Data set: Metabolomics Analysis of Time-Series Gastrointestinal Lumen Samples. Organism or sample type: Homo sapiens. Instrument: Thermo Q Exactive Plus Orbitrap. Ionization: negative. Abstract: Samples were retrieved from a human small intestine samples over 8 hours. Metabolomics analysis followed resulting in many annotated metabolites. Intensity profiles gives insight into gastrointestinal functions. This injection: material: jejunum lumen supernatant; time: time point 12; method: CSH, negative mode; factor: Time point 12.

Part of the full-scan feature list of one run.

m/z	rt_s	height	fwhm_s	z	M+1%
302.088	606	1.1e5	5	-	-
233.923	607	1.2e5	4	-	-
181.008	608	1.8e5	3	-	-
217.038	608	1.4e5	6	-	-
300.911	608	1.2e5	3	-	-
116.971	609	3.8e5	19	-	-
240.944	609	2.0e5	17	-	-
212.044	609	1.4e5	7	-	-
215.081	609	1.3e5	6	-	-
139.005	609	3.9e5	7	-	-
316.977	610	9.9e4	3	-	-
135.034	610	2.3e5	5	-	-
212.103	610	1.4e5	3	-	-
269.088	611	2.1e5	3	-	-
141.010	611	2.0e5	2	-	-
140.986	611	2.4e5	4	-	-
213.020	612	1.5e5	6	-	-
137.026	612	2.1e5	9	-	-
217.038	612	1.3e5	4	-	-
121.028	613	1.9e5	5	-	-
239.095	613	1.4e5	3	-	-
486.899	614	1.8e5	4	-	-
396.929	614	2.3e5	4	-	-
213.089	614	1.7e5	9	-	-
344.929	615	2.3e5	9	-	-
577.413	615	1.6e5	4	-	-
300.009	615	1.5e5	4	-	-
891.677	615	1.4e5	5	1	51
445.353	615	1.2e5	4	-	-
297.152	615	1.2e5	3	-	-
214.080	616	9.5e5	4	-	-
336.963	616	2.6e5	50	-	-
211.226	616	3.0e5	3	-	-
212.927	616	3.0e5	3	-	-
262.020	616	2.4e5	15	-	-
272.095	617	1.3e5	3	-	-
280.978	617	1.5e5	4	-	-
159.977	617	1.1e5	5	-	-
463.011	618	1.8e5	3	-	-
213.015	618	1.0e5	10	-	-
208.933	618	2.3e5	9	-	-
135.034	620	2.9e5	6	-	-
129.091	620	1.7e5	2	-	-
363.256	620	1.4e5	3	-	-
213.089	620	2.3e5	4	-	-
286.111	621	1.8e5	2	-	-
292.010	621	1.6e5	3	-	-
278.938	621	1.2e5	2	-	-
212.052	622	2.7e5	4	-	-
212.099	622	2.6e5	3	-	-
135.034	622	2.5e5	2	-	-
211.066	622	1.2e5	3	-	-
279.232	623	1.1e5	32	-	-
414.997	623	1.3e5	9	-	-
274.971	623	1.2e5	5	-	-
277.027	624	2.0e5	2	-	-
310.901	624	1.4e5	2	-	-
143.990	624	1.2e5	3	-	-
212.096	626	2.6e5	19	-	-
227.201	626	1.1e5	2	-	-
212.127	627	6.4e5	4	-	-
468.969	627	1.4e5	4	-	-
115.919	627	1.6e5	2	-	-
215.081	627	1.1e5	6	-	-
717.748	628	1.2e5	7	-	-
365.266	628	1.1e5	8	-	-
934.726	629	1.3e5	6	-	-
196.024	629	1.3e5	3	-	-
212.927	629	3.3e5	3	-	-
286.111	629	2.0e5	4	-	-
213.135	629	1.5e5	10	-	-
212.015	630	1.1e6	3	-	-
137.026	630	2.1e5	16	-	-
412.917	630	1.6e5	2	-	-
212.099	630	1.4e5	3	-	-
933.725	630	1.3e5	6	-	-
819.638	631	2.2e5	5	-	-
292.891	631	1.8e5	7	-	-
366.992	631	3.9e5	120	-	-
135.034	631	2.1e5	4	-	-
373.046	631	2.1e5	2	-	-
379.268	631	2.0e5	3	-	-
427.017	631	1.8e5	3	-	-
404.896	631	1.3e5	18	-	-
405.303	631	1.2e5	3	-	-
212.052	632	2.4e5	12	-	-
466.972	632	1.4e5	3	-	-
551.031	633	1.2e5	3	-	-
370.243	634	1.4e5	3	-	-
215.081	634	1.4e5	6	-	-
262.926	634	1.3e5	3	-	-
274.971	634	1.1e5	6	-	-
156.980	635	1.7e5	3	-	-
157.010	635	1.3e5	5	-	-
212.127	635	7.4e5	7	-	-
135.034	635	2.5e5	4	-	-
280.978	635	1.7e5	4	-	-
286.911	635	1.4e5	10	-	-
316.983	636	2.5e5	9	-	-
482.985	636	1.6e5	3	-	-
284.990	637	4.1e5	181	-	-
448.995	637	2.1e5	5	-	-
337.235	637	1.4e5	5	-	-
256.956	637	1.3e5	4	-	-
212.045	637	1.3e5	6	-	-
412.917	637	1.4e5	5	-	-
482.332	638	1.6e5	3	-	-
412.966	638	1.5e5	5	-	-
892.679	638	1.4e5	6	-	-
705.551	638	1.4e5	5	-	-
409.244	638	1.4e5	12	-	-
116.971	639	3.9e5	18	-	-
619.460	639	1.8e5	2	-	-
143.020	639	3.4e5	74	-	-
382.914	639	1.5e5	6	-	-
332.269	639	1.4e5	4	-	-
455.249	639	1.3e5	8	-	-
450.314	640	1.7e5	3	-	-
465.325	640	1.3e5	2	-	-
394.286	640	1.7e5	3	-	-
383.174	640	1.5e5	3	-	-
405.303	640	1.2e5	13	-	-
256.956	640	1.2e5	4	-	-
140.985	640	3.0e5	4	-	-
210.931	641	1.2e5	4	-	-
176.982	641	2.5e5	14	-	-
213.134	641	1.7e5	8	-	-
306.955	641	1.3e5	3	-	-
217.038	641	1.2e5	4	-	-
272.095	641	1.1e5	17	-	-
141.046	642	3.1e5	12	-	-
211.226	642	2.6e5	3	-	-
263.012	642	2.6e5	12	-	-
212.052	642	1.4e5	2	-	-
212.021	642	1.1e6	9	-	-
262.020	642	2.4e5	15	-	-
426.932	643	2.3e5	4	-	-
341.127	643	1.3e5	8	-	-
404.951	644	1.2e5	3	-	-
139.005	644	4.7e5	9	-	-
427.017	644	2.0e5	4	-	-
302.088	644	1.3e5	7	-	-
135.034	645	2.6e5	4	-	-
227.201	645	1.4e5	15	-	-
212.926	646	2.6e5	6	-	-
211.227	646	2.4e5	8	-	-
224.022	646	2.2e5	17	-	-
434.980	646	1.5e5	11	-	-
278.938	646	1.3e5	6	-	-
465.325	647	1.7e5	2	-	-
359.030	647	1.3e5	3	-	-
463.011	647	2.5e5	4	-	-
382.914	647	1.5e5	7	-	-
141.010	648	2.1e5	6	-	-
497.001	648	1.8e5	7	-	-
439.282	648	1.5e5	3	-	-
455.049	648	1.2e5	5	-	-
214.079	648	9.6e5	13	1	15
212.127	648	6.0e5	2	-	-
186.112	648	1.9e5	3	-	-
262.926	648	1.4e5	3	-	-
141.009	649	2.5e5	13	-	-
220.995	649	1.4e5	7	-	-
256.235	649	2.8e5	16	-	-
418.912	649	1.4e5	3	-	-
445.220	650	1.9e5	2	-	-
212.099	650	1.9e5	11	-	-
300.008	650	1.4e5	7	-	-
316.983	651	2.3e5	7	-	-
269.088	651	1.7e5	7	-	-
495.005	651	1.3e5	6	-	-
212.096	651	2.9e5	3	-	-
212.048	651	1.8e5	3	-	-
245.067	651	1.4e5	2	-	-
344.929	652	2.4e5	21	-	-
486.899	652	1.4e5	7	-	-
137.026	652	2.4e5	10	-	-
383.174	652	1.5e5	2	-	-
212.133	652	1.1e6	1	-	-
456.016	653	1.5e5	4	-	-
254.960	654	5.4e5	207	-	-
481.329	654	4.1e5	29	1	36
116.971	654	4.0e5	19	-	-
522.999	654	3.1e5	8	-	-
819.638	654	2.5e5	5	-	-
619.460	654	2.5e5	4	-	-
450.313	654	2.2e5	7	-	-
445.352	654	1.8e5	4	-	-
430.968	654	1.7e5	4	-	-
365.266	654	1.5e5	3	-	-
325.183	654	2.8e5	52	-	-
577.413	654	2.4e5	5	-	-
284.267	654	2.2e5	4	-	-
455.249	654	1.8e5	4	-	-
497.001	654	1.8e5	2	-	-
418.966	654	1.8e5	2	-	-
215.081	654	1.4e5	5	-	-
777.591	654	1.3e5	6	-	-
933.725	655	1.7e5	7	1	82
139.005	655	4.7e5	5	-	-
394.287	655	1.8e5	3	-	-
171.138	656	2.1e5	4	-	-
121.028	656	2.1e5	4	-	-
359.153	656	2.0e5	3	-	-
287.993	656	3.2e5	7	-	-
892.680	656	2.0e5	6	-	-
214.079	657	1.0e6	84	-	-
141.010	657	2.7e5	2	-	-
297.152	657	1.4e5	2	-	-
394.262	657	1.4e5	6	-	-
272.095	658	1.3e5	6	-	-
213.021	658	1.7e5	10	-	-
227.201	659	1.3e5	3	-	-
891.677	659	2.7e5	4	-	-
373.046	659	1.9e5	3	-	-
820.641	659	1.5e5	7	-	-
160.972	659	1.3e5	4	-	-
215.003	659	4.0e5	121	-	-
465.324	659	2.3e5	2	-	-
759.794	659	1.6e5	6	-	-
141.047	660	2.6e5	12	-	-
135.034	660	2.6e5	7	-	-
148.112	660	1.9e5	3	-	-
213.136	660	1.5e5	3	-	-
480.988	660	1.4e5	3	-	-
429.013	660	1.3e5	4	-	-
212.093	661	4.3e5	16	-	-
212.052	661	2.0e5	5	-	-
359.998	661	1.3e5	3	-	-
412.916	662	1.5e5	3	-	-
256.956	662	1.4e5	11	-	-
245.067	662	1.6e5	3	-	-
266.962	662	1.4e5	5	-	-
359.030	662	1.4e5	8	-	-
198.974	662	1.4e5	3	-	-
143.990	662	1.2e5	2	-	-
157.010	662	1.6e5	3	-	-
212.134	663	9.3e5	7	-	-
220.019	663	1.2e5	16	-	-
450.314	663	2.7e5	3	-	-
892.679	663	2.3e5	4	-	-
213.014	663	1.7e5	3	-	-
404.951	663	1.6e5	10	-	-
297.152	663	1.3e5	8	-	-
210.931	663	1.3e5	16	-	-
212.048	663	1.3e5	5	-	-
302.088	664	1.2e5	13	-	-
135.034	665	2.3e5	11	-	-
820.642	665	1.3e5	4	-	-
213.089	665	1.8e5	4	-	-
212.021	665	1.1e6	4	-	-
156.980	665	1.5e5	5	-	-
483.326	666	1.5e5	2	-	-
118.028	667	1.9e5	6	-	-
292.891	667	1.7e5	10	-	-
482.332	667	1.3e5	4	-	-
198.974	667	1.3e5	2	-	-
212.055	668	4.6e5	11	-	-
212.096	668	2.7e5	3	-	-
141.010	669	2.2e5	2	-	-
213.136	669	1.6e5	7	-	-
212.093	670	4.2e5	14	-	-
218.005	670	4.2e5	237	-	-
469.264	670	3.1e5	26	-	-
141.047	670	3.0e5	1	-	-
248.996	670	2.6e5	4	-	-
373.046	670	2.4e5	4	-	-
208.934	670	1.5e5	6	-	-
233.923	670	1.4e5	5	-	-
214.080	670	9.3e5	4	1	15
358.945	670	3.0e5	47	-	-
126.091	670	1.8e5	2	-	-
387.062	671	2.2e5	7	-	-
414.997	671	1.6e5	5	-	-
212.048	671	1.4e5	9	-	-
337.235	672	1.4e5	3	-	-
486.899	672	1.4e5	4	-	-
129.054	672	1.4e5	5	-	-
352.977	672	1.1e5	20	-	-
292.010	673	2.0e5	6	-	-
508.984	673	1.7e5	14	-	-
511.016	673	1.6e5	2	-	-
445.352	673	1.6e5	4	-	-
116.971	673	4.2e5	17	-	-
468.969	673	1.7e5	3	-	-
234.920	674	1.4e5	9	-	-
128.003	674	2.4e5	10	-	-
398.986	675	3.1e5	7	-	-
482.332	675	1.7e5	4	-	-
118.968	675	1.8e5	10	-	-
159.977	675	1.2e5	23	-	-
381.008	676	5.4e5	133	-	-
159.974	676	3.9e5	118	-	-
388.029	676	2.7e5	11	-	-
135.034	676	2.7e5	6	-	-
316.984	676	2.6e5	6	-	-
213.020	677	1.7e5	36	-	-
213.136	677	1.6e5	3	-	-
359.997	677	1.2e5	8	-	-
345.015	678	4.8e5	73	-	-
240.945	678	2.0e5	2	-	-
330.999	678	5.5e5	93	-	-
194.987	678	2.6e5	14	-	-
445.220	678	2.0e5	2	-	-
494.920	678	1.6e5	3	-	-
240.105	678	1.6e5	3	-	-
416.953	678	1.4e5	4	-	-
440.948	680	1.7e5	4	-	-
396.970	680	1.4e5	8	-	-
463.011	681	2.3e5	10	-	-
213.022	681	1.6e5	6	-	-
266.962	681	1.6e5	4	-	-
891.678	681	1.5e5	7	-	-
215.079	681	9.7e4	4	-	-
141.024	681	9.7e4	2	-	-
212.096	682	2.2e5	5	-	-
456.016	682	1.4e5	8	-	-
135.034	682	2.8e5	5	-	-
211.227	682	2.3e5	5	-	-
140.986	683	3.4e5	6	-	-
137.026	683	2.7e5	12	-	-
212.048	683	2.2e5	5	-	-
141.006	683	1.1e5	3	-	-
226.054	683	1.4e5	3	-	-
344.134	684	3.7e5	65	1	16
420.322	684	2.1e5	10	-	-
468.969	684	1.6e5	2	-	-
445.353	684	1.5e5	8	-	-
297.152	684	1.4e5	6	-	-
396.930	684	1.8e5	3	-	-
494.920	684	1.4e5	12	-	-
212.103	684	1.3e5	4	-	-
350.962	684	1.2e5	10	-	-
619.460	685	2.0e5	9	1	33
212.021	685	8.1e5	2	-	-
494.968	685	1.4e5	4	-	-
227.201	685	1.3e5	11	-	-
444.984	685	1.2e5	6	-	-
212.927	685	2.6e5	2	-	-
450.314	685	2.2e5	8	-	-
933.724	685	1.9e5	6	-	-
135.034	686	2.3e5	5	-	-
409.244	686	1.6e5	6	-	-
409.290	686	1.4e5	3	-	-
777.591	686	2.0e5	2	-	-
819.638	686	1.9e5	4	1	78
405.303	686	1.5e5	7	-	-
245.067	686	1.4e5	4	-	-
214.080	687	9.5e5	6	-	-
304.210	687	1.4e5	5	-	-
705.551	687	1.3e5	13	-	-
115.919	687	2.1e5	2	-	-
359.997	687	1.2e5	6	-	-
212.020	688	9.0e5	2	-	-
373.046	688	2.8e5	7	-	-
551.031	688	1.7e5	3	-	-
217.038	688	1.4e5	6	-	-
495.005	688	1.3e5	20	-	-
282.251	689	1.5e5	5	-	-
508.935	689	1.6e5	9	-	-
116.927	689	1.5e5	5	-	-
414.997	689	1.5e5	4	-	-
212.045	689	1.3e5	3	-	-
276.942	689	3.2e5	14	-	-
211.227	690	2.4e5	5	-	-
579.003	690	1.3e5	3	-	-
455.012	691	7.5e5	91	-	-
413.002	691	3.5e5	20	-	-
235.972	691	2.6e5	4	-	-
332.994	691	2.1e5	5	-	-
347.010	691	2.0e5	4	-	-
429.013	691	1.6e5	3	-	-
511.016	691	1.6e5	2	-	-
300.009	691	1.4e5	6	-	-
322.948	691	1.4e5	14	-	-
434.980	691	1.4e5	5	-	-
159.977	691	1.3e5	7	-	-
619.018	691	1.2e5	5	-	-
469.028	691	7.3e5	47	-	-
427.017	691	3.0e5	8	-	-
135.034	691	2.7e5	4	-	-
394.287	691	1.8e5	4	-	-
418.966	691	1.7e5	6	-	-
176.982	692	1.8e5	5	-	-
286.911	692	1.4e5	2	-	-
297.152	693	1.3e5	5	-	-
605.003	693	1.3e5	5	-	-
198.974	693	1.2e5	19	-	-
522.951	693	1.1e5	4	-	-
212.052	694	2.4e5	21	-	-
480.989	694	1.6e5	5	-	-
233.154	694	1.3e5	3	-	-
550.972	694	1.0e5	12	-	-
263.012	695	2.5e5	11	-	-
213.134	695	1.5e5	5	-	-
305.059	696	5.5e5	87	-	-
373.046	696	3.2e5	5	-	-
135.034	696	2.4e5	7	-	-
934.727	696	1.7e5	3	-	-
444.983	696	1.3e5	8	-	-
